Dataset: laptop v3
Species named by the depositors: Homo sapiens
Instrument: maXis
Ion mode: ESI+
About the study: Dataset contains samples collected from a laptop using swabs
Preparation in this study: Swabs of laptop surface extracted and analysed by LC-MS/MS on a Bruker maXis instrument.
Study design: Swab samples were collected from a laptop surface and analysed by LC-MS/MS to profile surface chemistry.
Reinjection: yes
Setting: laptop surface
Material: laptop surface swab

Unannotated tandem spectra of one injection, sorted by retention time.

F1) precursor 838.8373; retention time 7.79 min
226.952; 1.000
362.922; 0.414
158.965; 0.244
129.985; 0.218
430.921; 0.175
808.567; 0.144
333.863; 0.124
256.263; 0.122
776.045; 0.122
439.872; 0.120
498.910; 0.120
273.927; 0.117
152.165; 0.115
155.006; 0.115
557.386; 0.115
566.900; 0.112
245.991; 0.110
337.923; 0.110

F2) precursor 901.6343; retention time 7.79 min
901.638; 1.000
226.949; 0.268
430.913; 0.210
362.927; 0.205
294.932; 0.120
498.894; 0.120
407.891; 0.106
216.928; 0.103
224.752; 0.097
422.877; 0.097
198.099; 0.095
226.999; 0.094
899.111; 0.094
362.966; 0.088
474.952; 0.088
465.215; 0.086
634.880; 0.086
898.504; 0.085

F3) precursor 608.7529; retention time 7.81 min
608.750; 1.000
226.950; 0.276
158.963; 0.181
265.967; 0.171
266.968; 0.152
129.986; 0.130
197.973; 0.107
589.833; 0.107
303.189; 0.105
158.992; 0.103
200.950; 0.103
336.931; 0.103
367.130; 0.101
362.925; 0.095
366.152; 0.095
120.989; 0.093
266.005; 0.093
270.951; 0.093

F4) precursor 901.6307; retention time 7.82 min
901.629; 1.000
226.955; 0.419
430.918; 0.368
362.932; 0.164
899.697; 0.147
634.884; 0.117
566.890; 0.111
498.897; 0.108
770.861; 0.106
583.034; 0.102
430.958; 0.098
286.993; 0.096
760.383; 0.094
897.712; 0.094
393.310; 0.091
389.058; 0.087
265.973; 0.085
705.367; 0.085

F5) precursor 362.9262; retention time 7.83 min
158.964; 1.000
226.949; 0.372
252.117; 0.314
348.295; 0.308
268.270; 0.301
185.901; 0.295
294.142; 0.295
303.190; 0.289
164.072; 0.282
243.109; 0.263
244.105; 0.256
260.148; 0.256
87.962; 0.244
276.990; 0.231
307.191; 0.224
195.050; 0.218
251.123; 0.212
177.088; 0.205

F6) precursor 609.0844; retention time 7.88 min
609.088; 1.000
265.961; 0.244
226.952; 0.207
283.263; 0.113
197.978; 0.096
337.115; 0.096
606.454; 0.091
310.749; 0.078
158.967; 0.077
333.954; 0.077
175.114; 0.071
538.992; 0.070
576.346; 0.068
582.798; 0.068
244.929; 0.066
472.913; 0.066
231.098; 0.064
129.984; 0.063

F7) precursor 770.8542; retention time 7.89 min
226.953; 1.000
362.930; 0.556
430.908; 0.357
294.934; 0.248
498.910; 0.159
265.946; 0.154
401.945; 0.150
195.002; 0.129
227.951; 0.125
125.971; 0.114
316.195; 0.107
566.887; 0.105
768.061; 0.100
506.965; 0.092
600.510; 0.092
567.869; 0.091
376.219; 0.089
502.926; 0.089

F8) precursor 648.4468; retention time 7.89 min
648.453; 1.000
226.943; 0.287
365.136; 0.198
442.864; 0.149
614.940; 0.149
158.964; 0.128
305.249; 0.126
627.917; 0.119
602.324; 0.112
640.949; 0.110
132.987; 0.107
265.956; 0.107
645.912; 0.107
252.887; 0.103
304.971; 0.103
198.999; 0.100
447.898; 0.100
645.538; 0.098

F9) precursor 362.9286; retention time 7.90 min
158.963; 1.000
226.950; 0.374
160.969; 0.344
360.248; 0.313
243.107; 0.287
361.266; 0.272
300.977; 0.261
189.048; 0.256
360.324; 0.251
330.269; 0.241
146.104; 0.236
163.072; 0.236
212.769; 0.226
201.114; 0.220
109.856; 0.215
242.281; 0.210
126.036; 0.195
331.223; 0.195

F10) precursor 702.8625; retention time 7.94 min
226.951; 1.000
430.914; 0.430
365.135; 0.422
158.962; 0.213
362.925; 0.192
366.143; 0.169
498.893; 0.125
227.955; 0.119
337.103; 0.119
634.876; 0.112
566.895; 0.106
294.941; 0.101
620.793; 0.098
308.670; 0.093
367.046; 0.093
285.110; 0.088
361.237; 0.088
701.186; 0.086

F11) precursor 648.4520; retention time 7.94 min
648.448; 1.000
271.013; 0.315
129.988; 0.299
158.963; 0.299
645.422; 0.277
645.572; 0.277
243.945; 0.272
420.867; 0.266
197.968; 0.261
226.953; 0.255
55.037; 0.250
316.889; 0.250
200.947; 0.239
337.105; 0.234
252.878; 0.228
227.101; 0.223
239.963; 0.223
304.977; 0.223

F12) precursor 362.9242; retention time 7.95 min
158.960; 1.000
226.953; 0.670
361.255; 0.373
361.336; 0.335
286.162; 0.306
267.203; 0.278
361.150; 0.263
243.110; 0.258
254.116; 0.239
298.131; 0.230
140.061; 0.211
360.187; 0.206
129.984; 0.201
122.983; 0.196
226.877; 0.191
360.323; 0.191
209.058; 0.187
247.190; 0.187

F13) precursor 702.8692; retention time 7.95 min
226.951; 1.000
430.918; 0.499
362.928; 0.466
265.967; 0.252
365.130; 0.175
158.962; 0.173
498.900; 0.151
241.997; 0.111
504.238; 0.105
657.756; 0.105
363.945; 0.103
686.156; 0.103
227.954; 0.101
446.803; 0.099
106.011; 0.097
176.008; 0.097
566.877; 0.097
216.825; 0.095

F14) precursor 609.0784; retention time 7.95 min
226.958; 1.000
606.393; 0.627
200.957; 0.508
604.439; 0.493
174.936; 0.388
401.940; 0.373
484.941; 0.358
301.188; 0.351
342.868; 0.343
540.910; 0.343
588.815; 0.343
593.446; 0.343
253.878; 0.336
336.915; 0.306
363.016; 0.306
425.756; 0.306
605.383; 0.306
227.962; 0.299

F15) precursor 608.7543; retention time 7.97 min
608.754; 1.000
265.963; 0.093
226.952; 0.077
158.966; 0.062
129.987; 0.055
197.969; 0.051
401.949; 0.046
267.164; 0.043
311.240; 0.042
604.171; 0.042
606.501; 0.038
198.974; 0.038
604.425; 0.038
353.300; 0.037
598.865; 0.037
580.392; 0.036
262.912; 0.035
527.053; 0.035

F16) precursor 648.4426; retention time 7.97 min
648.451; 1.000
226.954; 0.361
447.904; 0.275
320.104; 0.202
519.398; 0.171
428.197; 0.168
158.960; 0.153
316.245; 0.147
639.632; 0.147
261.102; 0.144
338.102; 0.144
613.458; 0.144
367.012; 0.141
646.641; 0.141
129.986; 0.135
329.254; 0.135
443.908; 0.135
645.497; 0.135

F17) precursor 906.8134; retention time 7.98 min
226.951; 1.000
158.965; 0.450
362.989; 0.202
362.925; 0.200
432.930; 0.197
430.912; 0.166
902.126; 0.164
902.657; 0.160
367.009; 0.142
445.275; 0.131
117.929; 0.120
351.825; 0.120
903.144; 0.120
87.005; 0.117
148.872; 0.117
229.990; 0.115
301.205; 0.113
904.134; 0.106

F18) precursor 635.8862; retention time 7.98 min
226.953; 1.000
158.964; 0.296
362.927; 0.237
227.957; 0.149
430.914; 0.114
609.726; 0.110
218.750; 0.102
150.009; 0.094
307.212; 0.094
609.100; 0.092
280.093; 0.086
598.388; 0.084
227.851; 0.075
231.189; 0.075
294.932; 0.075
610.084; 0.073
633.418; 0.072
364.958; 0.070

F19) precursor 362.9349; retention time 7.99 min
158.963; 1.000
226.955; 0.830
90.976; 0.680
158.993; 0.392
319.272; 0.386
361.234; 0.373
154.860; 0.320
295.169; 0.320
198.223; 0.301
140.047; 0.288
243.106; 0.281
212.042; 0.275
220.203; 0.261
120.987; 0.255
221.136; 0.255
315.213; 0.255
361.196; 0.255
161.063; 0.242

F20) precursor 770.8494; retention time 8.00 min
226.952; 1.000
362.925; 0.422
158.965; 0.263
430.915; 0.228
702.873; 0.203
498.894; 0.152
397.913; 0.147
768.828; 0.147
366.153; 0.145
634.876; 0.141
420.886; 0.136
431.907; 0.136
401.965; 0.123
768.567; 0.121
426.890; 0.118
265.955; 0.116
278.986; 0.114
738.917; 0.109

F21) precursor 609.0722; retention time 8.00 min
265.965; 1.000
200.956; 0.746
226.945; 0.584
336.924; 0.479
252.887; 0.458
565.859; 0.408
473.840; 0.380
266.992; 0.366
362.920; 0.366
268.156; 0.352
606.666; 0.331
324.187; 0.324
489.475; 0.324
607.418; 0.324
284.822; 0.317
348.180; 0.310
406.964; 0.310
417.212; 0.310

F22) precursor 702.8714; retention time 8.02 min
226.952; 1.000
430.911; 0.342
158.962; 0.224
362.925; 0.191
265.959; 0.107
431.931; 0.100
700.169; 0.095
294.931; 0.094
365.143; 0.093
310.935; 0.077
647.814; 0.077
178.055; 0.076
701.138; 0.073
97.872; 0.072
288.941; 0.072
295.230; 0.072
679.686; 0.069
682.452; 0.069

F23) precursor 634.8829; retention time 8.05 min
226.953; 1.000
158.963; 0.362
609.086; 0.255
609.426; 0.229
608.744; 0.194
291.888; 0.183
362.939; 0.171
252.884; 0.159
190.006; 0.151
117.090; 0.142
575.834; 0.142
432.937; 0.139
172.216; 0.136
254.867; 0.136
320.867; 0.133
294.933; 0.130
297.921; 0.130
359.889; 0.128

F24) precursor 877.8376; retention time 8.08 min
226.950; 1.000
362.930; 0.425
469.929; 0.401
401.928; 0.352
673.889; 0.283
430.917; 0.265
876.165; 0.256
605.897; 0.253
200.944; 0.250
352.907; 0.187
537.909; 0.175
244.944; 0.172
865.582; 0.172
305.023; 0.163
67.021; 0.157
474.926; 0.157
545.470; 0.154
613.846; 0.145

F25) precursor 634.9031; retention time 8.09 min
226.951; 1.000
158.965; 0.543
362.925; 0.478
609.080; 0.283
609.420; 0.268
430.908; 0.255
193.080; 0.157
257.736; 0.155
295.030; 0.144
609.734; 0.144
608.803; 0.142
227.953; 0.139
227.986; 0.134
214.117; 0.131
326.302; 0.131
529.354; 0.126
554.372; 0.126
608.754; 0.126

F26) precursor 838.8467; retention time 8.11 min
226.954; 1.000
430.911; 0.566
362.925; 0.454
566.889; 0.388
158.964; 0.354
294.938; 0.196
431.951; 0.183
265.964; 0.176
498.907; 0.158
835.629; 0.155
363.928; 0.148
364.933; 0.144
694.929; 0.123
211.027; 0.114
296.962; 0.114
561.361; 0.112
595.857; 0.112
280.869; 0.110

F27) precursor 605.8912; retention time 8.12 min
158.964; 1.000
129.988; 0.909
265.961; 0.835
226.950; 0.738
603.415; 0.585
401.934; 0.579
365.135; 0.512
197.975; 0.488
185.132; 0.360
235.167; 0.348
200.949; 0.335
291.176; 0.323
430.917; 0.317
570.889; 0.299
362.933; 0.287
576.896; 0.287
228.954; 0.274
266.970; 0.268

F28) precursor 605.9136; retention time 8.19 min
226.948; 1.000
265.967; 0.858
200.957; 0.791
197.979; 0.604
603.422; 0.433
336.918; 0.425
337.028; 0.396
475.841; 0.396
317.242; 0.373
333.955; 0.366
129.989; 0.351
294.941; 0.351
583.822; 0.351
469.125; 0.336
267.740; 0.328
366.959; 0.328
308.164; 0.321
520.119; 0.313

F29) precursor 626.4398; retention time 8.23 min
226.952; 1.000
626.433; 0.908
158.964; 0.511
623.513; 0.462
608.754; 0.387
609.066; 0.285
218.908; 0.269
289.924; 0.269
540.641; 0.269
106.015; 0.263
129.986; 0.263
623.773; 0.263
175.096; 0.253
375.162; 0.253
519.383; 0.253
584.445; 0.253
216.921; 0.242
477.199; 0.242

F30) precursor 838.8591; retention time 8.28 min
226.950; 1.000
430.915; 0.615
362.930; 0.426
265.961; 0.272
702.863; 0.247
566.883; 0.218
498.907; 0.185
634.867; 0.181
121.006; 0.139
739.489; 0.137
770.860; 0.133
225.964; 0.114
357.193; 0.106
437.384; 0.106
603.545; 0.106
155.023; 0.104
431.342; 0.102
151.141; 0.100

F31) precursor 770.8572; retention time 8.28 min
226.952; 1.000
158.965; 0.377
265.978; 0.209
362.921; 0.185
120.131; 0.148
228.999; 0.146
770.858; 0.144
634.908; 0.141
366.136; 0.134
571.235; 0.126
722.009; 0.126
430.921; 0.119
767.578; 0.119
369.316; 0.117
428.851; 0.114
431.916; 0.112
768.522; 0.112
228.957; 0.109

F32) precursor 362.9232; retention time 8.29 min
226.955; 1.000
158.964; 0.512
360.319; 0.249
159.969; 0.235
361.270; 0.230
185.893; 0.217
219.180; 0.212
136.091; 0.198
277.172; 0.194
243.103; 0.189
322.249; 0.175
138.182; 0.171
189.048; 0.166
360.232; 0.166
163.070; 0.161
275.031; 0.161
287.064; 0.161
343.140; 0.161

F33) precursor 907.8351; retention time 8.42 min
226.952; 1.000
430.916; 0.383
158.967; 0.230
294.940; 0.158
362.928; 0.158
129.991; 0.143
265.962; 0.140
566.895; 0.140
431.917; 0.132
352.116; 0.117
422.881; 0.108
219.115; 0.106
149.024; 0.102
118.974; 0.100
130.009; 0.100
363.920; 0.098
603.906; 0.098
542.678; 0.094

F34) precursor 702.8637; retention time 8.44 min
226.951; 1.000
362.926; 0.347
430.913; 0.277
265.961; 0.198
158.964; 0.169
129.987; 0.136
294.941; 0.122
365.132; 0.111
91.905; 0.094
227.965; 0.091
432.912; 0.091
96.106; 0.088
677.246; 0.088
699.816; 0.086
566.913; 0.083
361.248; 0.080
50.047; 0.075
362.231; 0.075

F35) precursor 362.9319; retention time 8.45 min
158.963; 1.000
226.950; 0.697
337.097; 0.250
90.977; 0.245
361.230; 0.236
118.965; 0.221
360.293; 0.216
214.981; 0.202
279.171; 0.197
277.191; 0.192
306.111; 0.192
313.225; 0.188
332.172; 0.188
201.870; 0.183
227.947; 0.178
243.100; 0.178
295.018; 0.173
254.099; 0.168

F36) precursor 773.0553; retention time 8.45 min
226.950; 1.000
362.923; 0.545
773.065; 0.415
430.912; 0.370
265.964; 0.267
634.874; 0.195
159.966; 0.191
498.896; 0.186
363.925; 0.157
566.888; 0.150
264.214; 0.128
725.148; 0.128
228.952; 0.126
769.624; 0.126
697.635; 0.123
755.471; 0.121
458.393; 0.119
469.953; 0.119

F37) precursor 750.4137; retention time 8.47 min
709.381; 1.000
711.383; 0.597
226.950; 0.303
710.387; 0.230
693.354; 0.151
201.049; 0.137
694.359; 0.133
147.123; 0.127
710.987; 0.123
218.923; 0.119
712.409; 0.115
746.525; 0.109
351.106; 0.107
401.182; 0.107
265.956; 0.101
129.991; 0.099
212.157; 0.099
723.951; 0.099

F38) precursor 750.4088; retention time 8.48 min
709.384; 1.000
711.378; 0.594
710.388; 0.543
693.347; 0.421
712.383; 0.401
129.987; 0.255
226.952; 0.245
135.001; 0.231
315.058; 0.195
695.358; 0.188
273.082; 0.178
696.370; 0.176
655.319; 0.173
694.373; 0.168
387.210; 0.166
251.091; 0.149
713.373; 0.147
316.230; 0.142

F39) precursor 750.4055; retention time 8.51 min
709.380; 1.000
710.381; 0.544
711.380; 0.448
712.377; 0.302
693.351; 0.256
226.949; 0.160
695.346; 0.139
694.349; 0.114
315.055; 0.103
158.964; 0.096
331.143; 0.082
147.115; 0.078
252.874; 0.077
631.418; 0.074
299.049; 0.070
487.185; 0.070
471.145; 0.064
387.205; 0.061

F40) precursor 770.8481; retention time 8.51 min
226.953; 1.000
430.916; 0.489
362.920; 0.351
265.964; 0.179
158.962; 0.173
401.944; 0.151
265.991; 0.144
194.996; 0.129
498.896; 0.114
648.436; 0.078
746.182; 0.078
295.012; 0.075
612.906; 0.075
769.166; 0.075
635.840; 0.070
749.484; 0.067
173.152; 0.066
566.885; 0.066

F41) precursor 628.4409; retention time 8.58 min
628.432; 1.000
158.964; 0.359
226.956; 0.189
82.869; 0.168
129.984; 0.154
626.668; 0.152
284.912; 0.141
333.159; 0.133
422.885; 0.133
156.903; 0.130
197.973; 0.122
626.937; 0.122
265.961; 0.120
354.894; 0.120
401.921; 0.120
411.824; 0.114
430.892; 0.114
625.946; 0.114

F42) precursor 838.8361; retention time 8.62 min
226.952; 1.000
430.914; 0.552
362.928; 0.419
265.962; 0.367
294.938; 0.228
566.882; 0.226
401.928; 0.164
158.966; 0.152
703.888; 0.149
835.586; 0.149
702.887; 0.139
836.086; 0.125
401.943; 0.118
393.897; 0.114
768.458; 0.114
319.225; 0.110
714.527; 0.102
334.695; 0.100

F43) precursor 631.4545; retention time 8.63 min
226.952; 1.000
362.924; 0.421
628.767; 0.389
628.433; 0.332
628.108; 0.262
631.459; 0.242
629.112; 0.213
158.965; 0.176
233.080; 0.116
430.917; 0.105
629.422; 0.103
621.446; 0.100
629.796; 0.096
628.959; 0.090
46.049; 0.086
476.400; 0.086
111.003; 0.082
307.117; 0.077

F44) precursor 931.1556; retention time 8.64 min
430.916; 1.000
931.148; 0.831
226.948; 0.723
158.967; 0.415
928.159; 0.312
631.446; 0.307
265.965; 0.290
660.777; 0.268
560.207; 0.264
362.924; 0.260
265.993; 0.251
566.891; 0.247
456.842; 0.238
770.847; 0.238
562.143; 0.234
830.746; 0.234
402.958; 0.229
710.012; 0.229

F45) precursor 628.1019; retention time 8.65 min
628.101; 1.000
158.962; 0.266
233.075; 0.247
353.920; 0.190
612.916; 0.162
145.962; 0.147
283.263; 0.145
354.902; 0.145
562.534; 0.145
129.991; 0.142
487.818; 0.142
423.147; 0.133
265.973; 0.130
561.049; 0.130
226.949; 0.127
244.966; 0.127
572.462; 0.125
625.315; 0.125

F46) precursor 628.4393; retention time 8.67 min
628.439; 1.000
226.959; 0.192
326.810; 0.139
271.066; 0.137
623.766; 0.134
337.105; 0.120
288.975; 0.118
366.137; 0.118
417.363; 0.118
618.537; 0.118
409.206; 0.110
158.963; 0.108
626.928; 0.108
327.236; 0.105
561.060; 0.105
200.962; 0.103
216.928; 0.103
561.498; 0.103

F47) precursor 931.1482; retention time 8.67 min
931.159; 1.000
226.952; 0.414
265.958; 0.203
365.141; 0.186
486.906; 0.186
158.965; 0.161
893.091; 0.161
615.939; 0.152
741.875; 0.152
350.187; 0.146
283.260; 0.144
430.913; 0.141
441.946; 0.138
897.821; 0.135
459.886; 0.127
489.120; 0.127
793.454; 0.127
923.829; 0.127

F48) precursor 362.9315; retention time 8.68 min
158.964; 1.000
226.951; 0.480
98.983; 0.274
319.219; 0.245
321.051; 0.240
243.094; 0.235
133.830; 0.230
227.042; 0.216
336.164; 0.216
103.054; 0.206
201.061; 0.206
228.954; 0.206
294.934; 0.196
361.265; 0.196
359.856; 0.191
360.237; 0.191
257.038; 0.177
361.193; 0.177

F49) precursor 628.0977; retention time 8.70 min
628.099; 1.000
158.962; 0.215
226.949; 0.122
362.948; 0.102
365.141; 0.095
156.996; 0.081
546.470; 0.081
600.765; 0.081
618.285; 0.081
359.140; 0.079
359.211; 0.077
408.285; 0.077
290.911; 0.076
459.319; 0.076
74.074; 0.074
234.082; 0.074
623.318; 0.074
336.926; 0.072

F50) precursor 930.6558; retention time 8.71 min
930.659; 1.000
226.949; 0.493
265.967; 0.234
158.960; 0.129
362.930; 0.127
304.973; 0.121
352.892; 0.109
146.971; 0.107
197.987; 0.105
383.256; 0.102
496.548; 0.102
432.900; 0.098
498.891; 0.098
317.902; 0.095
107.009; 0.089
285.066; 0.089
388.850; 0.089
910.932; 0.089

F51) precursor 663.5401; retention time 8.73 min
226.951; 1.000
311.296; 0.429
320.855; 0.425
216.922; 0.385
495.263; 0.381
362.912; 0.363
661.467; 0.283
640.426; 0.252
158.964; 0.243
191.066; 0.235
489.259; 0.235
512.865; 0.212
277.083; 0.208
174.155; 0.204
252.873; 0.204
642.793; 0.204
628.745; 0.199
312.870; 0.195

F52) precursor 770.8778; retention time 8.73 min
226.951; 1.000
362.927; 0.705
430.911; 0.400
158.967; 0.210
265.961; 0.197
498.903; 0.186
294.934; 0.170
228.957; 0.146
324.992; 0.144
566.891; 0.135
606.753; 0.131
431.920; 0.129
702.873; 0.129
767.593; 0.129
749.859; 0.127
337.996; 0.122
727.502; 0.120
738.554; 0.120

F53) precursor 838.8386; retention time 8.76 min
226.952; 1.000
430.915; 0.755
362.928; 0.692
566.891; 0.354
498.906; 0.336
265.964; 0.266
835.583; 0.236
158.964; 0.218
634.878; 0.207
702.865; 0.194
294.939; 0.162
469.929; 0.148
129.986; 0.144
244.829; 0.138
769.715; 0.138
836.576; 0.129
837.226; 0.129
105.938; 0.127

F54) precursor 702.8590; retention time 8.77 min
226.951; 1.000
362.930; 0.456
265.961; 0.274
294.940; 0.206
430.910; 0.156
158.964; 0.126
197.965; 0.114
498.906; 0.095
685.900; 0.092
700.556; 0.092
365.131; 0.082
576.398; 0.077
677.821; 0.074
227.959; 0.072
678.820; 0.072
365.185; 0.071
216.931; 0.070
699.505; 0.070

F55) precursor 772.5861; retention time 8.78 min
226.952; 1.000
362.923; 0.516
430.910; 0.381
158.963; 0.335
498.896; 0.301
294.939; 0.236
769.564; 0.204
265.959; 0.200
363.928; 0.141
361.422; 0.139
197.979; 0.133
227.957; 0.130
641.825; 0.124
697.620; 0.122
285.003; 0.116
674.920; 0.109
654.791; 0.105
566.890; 0.103

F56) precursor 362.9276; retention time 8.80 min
158.964; 1.000
226.950; 0.410
279.075; 0.199
158.990; 0.177
277.960; 0.173
293.314; 0.155
305.166; 0.139
224.928; 0.136
243.099; 0.132
245.050; 0.132
360.238; 0.132
361.264; 0.126
254.109; 0.123
153.054; 0.120
349.293; 0.117
120.984; 0.110
129.993; 0.110
330.254; 0.104

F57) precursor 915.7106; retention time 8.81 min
915.710; 1.000
226.953; 0.736
265.962; 0.524
677.994; 0.297
158.963; 0.289
401.943; 0.252
913.729; 0.244
537.932; 0.240
913.780; 0.236
606.891; 0.228
187.036; 0.219
776.554; 0.215
777.553; 0.215
404.909; 0.211
559.529; 0.211
175.989; 0.203
239.098; 0.203
311.924; 0.203

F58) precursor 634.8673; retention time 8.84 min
226.952; 1.000
158.964; 0.489
362.930; 0.355
430.918; 0.346
90.973; 0.169
294.945; 0.134
632.724; 0.132
226.998; 0.128
633.162; 0.124
151.964; 0.113
153.081; 0.113
498.888; 0.113
469.964; 0.111
252.110; 0.107
255.937; 0.105
633.085; 0.105
271.147; 0.099
129.991; 0.097

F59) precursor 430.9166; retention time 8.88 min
226.953; 1.000
158.967; 0.571
429.267; 0.210
108.955; 0.154
129.988; 0.112
227.947; 0.100
359.233; 0.100
365.124; 0.100
159.971; 0.098
255.058; 0.098
312.301; 0.098
218.080; 0.096
227.020; 0.093
299.090; 0.093
311.296; 0.093
184.883; 0.091
252.875; 0.091
283.159; 0.091

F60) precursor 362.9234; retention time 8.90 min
158.963; 1.000
226.953; 0.455
361.194; 0.385
149.029; 0.300
145.094; 0.295
320.194; 0.280
223.867; 0.245
330.117; 0.230
246.141; 0.225
316.177; 0.205
317.188; 0.205
361.250; 0.205
243.099; 0.200
174.857; 0.195
320.979; 0.185
185.202; 0.175
330.305; 0.165
303.192; 0.160

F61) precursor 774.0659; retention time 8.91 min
226.951; 1.000
430.907; 0.639
362.929; 0.346
498.898; 0.215
158.962; 0.176
265.965; 0.176
770.035; 0.176
227.954; 0.172
772.061; 0.172
437.180; 0.170
770.526; 0.168
129.985; 0.161
294.937; 0.155
333.955; 0.155
401.939; 0.140
719.137; 0.135
754.761; 0.133
759.740; 0.133

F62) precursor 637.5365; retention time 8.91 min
226.950; 1.000
637.531; 0.596
430.913; 0.385
265.963; 0.314
362.924; 0.230
158.965; 0.183
227.952; 0.153
633.926; 0.151
262.034; 0.114
267.154; 0.114
295.975; 0.114
634.426; 0.114
614.063; 0.112
393.100; 0.110
584.057; 0.101
197.978; 0.099
459.407; 0.099
216.916; 0.097

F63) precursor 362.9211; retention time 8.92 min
158.966; 1.000
226.950; 0.750
243.100; 0.375
305.207; 0.245
293.204; 0.241
179.949; 0.213
163.034; 0.204
160.971; 0.199
228.076; 0.194
162.045; 0.190
244.104; 0.190
333.115; 0.190
129.986; 0.181
361.286; 0.181
163.070; 0.176
353.086; 0.176
111.080; 0.167
90.986; 0.162

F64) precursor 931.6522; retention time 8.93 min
931.659; 1.000
226.951; 0.246
265.957; 0.204
459.908; 0.204
660.793; 0.153
216.939; 0.146
498.899; 0.143
362.909; 0.136
132.982; 0.129
363.982; 0.127
538.558; 0.127
558.828; 0.127
336.925; 0.124
578.314; 0.124
680.997; 0.122
256.957; 0.117
642.848; 0.117
407.144; 0.115

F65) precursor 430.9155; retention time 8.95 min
158.965; 1.000
226.951; 0.836
429.284; 0.149
294.930; 0.139
67.997; 0.136
387.244; 0.134
165.049; 0.127
129.986; 0.107
90.979; 0.104
225.788; 0.104
293.041; 0.104
428.377; 0.099
159.959; 0.097
227.017; 0.097
429.340; 0.094
228.963; 0.092
154.200; 0.089
157.821; 0.089

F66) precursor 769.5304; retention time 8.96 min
226.951; 1.000
362.929; 0.518
430.912; 0.426
294.935; 0.243
498.895; 0.222
566.888; 0.191
401.937; 0.168
265.960; 0.159
402.938; 0.138
725.850; 0.134
744.819; 0.134
227.953; 0.130
410.110; 0.124
431.895; 0.122
738.051; 0.122
147.168; 0.107
765.627; 0.107
467.300; 0.105

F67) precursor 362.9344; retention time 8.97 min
158.964; 1.000
90.980; 0.295
133.042; 0.266
165.130; 0.256
324.086; 0.242
226.951; 0.217
254.115; 0.203
361.210; 0.198
272.767; 0.188
159.969; 0.174
173.099; 0.174
227.956; 0.174
347.200; 0.174
361.271; 0.174
136.068; 0.169
328.212; 0.169
360.213; 0.169
361.162; 0.169

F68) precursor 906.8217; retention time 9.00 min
430.916; 1.000
226.952; 0.919
362.926; 0.757
566.888; 0.483
498.898; 0.469
265.963; 0.362
401.944; 0.338
634.868; 0.334
226.981; 0.331
294.937; 0.307
905.166; 0.247
770.847; 0.243
904.164; 0.220
771.868; 0.213
129.991; 0.196
904.665; 0.196
211.203; 0.189
610.408; 0.189

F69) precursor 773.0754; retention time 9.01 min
226.952; 1.000
773.064; 0.407
498.903; 0.351
362.925; 0.343
430.914; 0.339
294.941; 0.280
769.546; 0.276
158.963; 0.230
265.964; 0.196
304.968; 0.190
469.919; 0.181
566.879; 0.181
770.038; 0.177
771.548; 0.157
363.924; 0.155
178.860; 0.129
147.002; 0.123
754.177; 0.123

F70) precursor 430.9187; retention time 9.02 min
226.949; 1.000
158.965; 0.712
311.300; 0.194
312.292; 0.182
215.798; 0.137
367.129; 0.127
228.956; 0.120
365.137; 0.120
158.997; 0.117
252.924; 0.117
189.888; 0.115
182.890; 0.103
428.260; 0.098
429.314; 0.098
129.984; 0.094
159.979; 0.094
366.135; 0.094
133.000; 0.091

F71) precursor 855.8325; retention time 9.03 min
226.949; 1.000
362.933; 0.604
265.956; 0.365
430.910; 0.261
469.922; 0.244
725.120; 0.210
308.055; 0.181
515.895; 0.178
802.589; 0.155
651.842; 0.152
790.540; 0.152
499.902; 0.149
853.665; 0.149
249.153; 0.144
379.905; 0.144
702.843; 0.144
271.320; 0.141
549.078; 0.141

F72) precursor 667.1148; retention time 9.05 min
226.951; 1.000
667.121; 0.613
283.258; 0.322
362.929; 0.313
158.963; 0.281
664.544; 0.269
311.288; 0.266
265.958; 0.247
430.909; 0.241
663.557; 0.241
496.276; 0.206
663.197; 0.194
258.962; 0.188
294.947; 0.181
638.770; 0.172
310.272; 0.166
647.013; 0.163
463.028; 0.159

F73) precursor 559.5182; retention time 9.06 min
559.518; 1.000
295.124; 0.164
493.331; 0.133
275.136; 0.130
226.951; 0.127
216.922; 0.124
217.042; 0.113
219.905; 0.104
513.392; 0.104
557.499; 0.102
235.120; 0.093
309.789; 0.093
141.067; 0.090
291.145; 0.090
391.269; 0.090
295.969; 0.079
551.972; 0.073
556.945; 0.071

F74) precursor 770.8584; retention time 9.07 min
226.952; 1.000
362.927; 0.614
430.916; 0.354
498.898; 0.343
304.975; 0.211
634.879; 0.205
158.964; 0.155
401.944; 0.143
294.947; 0.129
265.958; 0.123
566.887; 0.114
155.083; 0.105
469.921; 0.104
687.828; 0.104
160.967; 0.102
747.209; 0.098
633.310; 0.096
744.851; 0.095
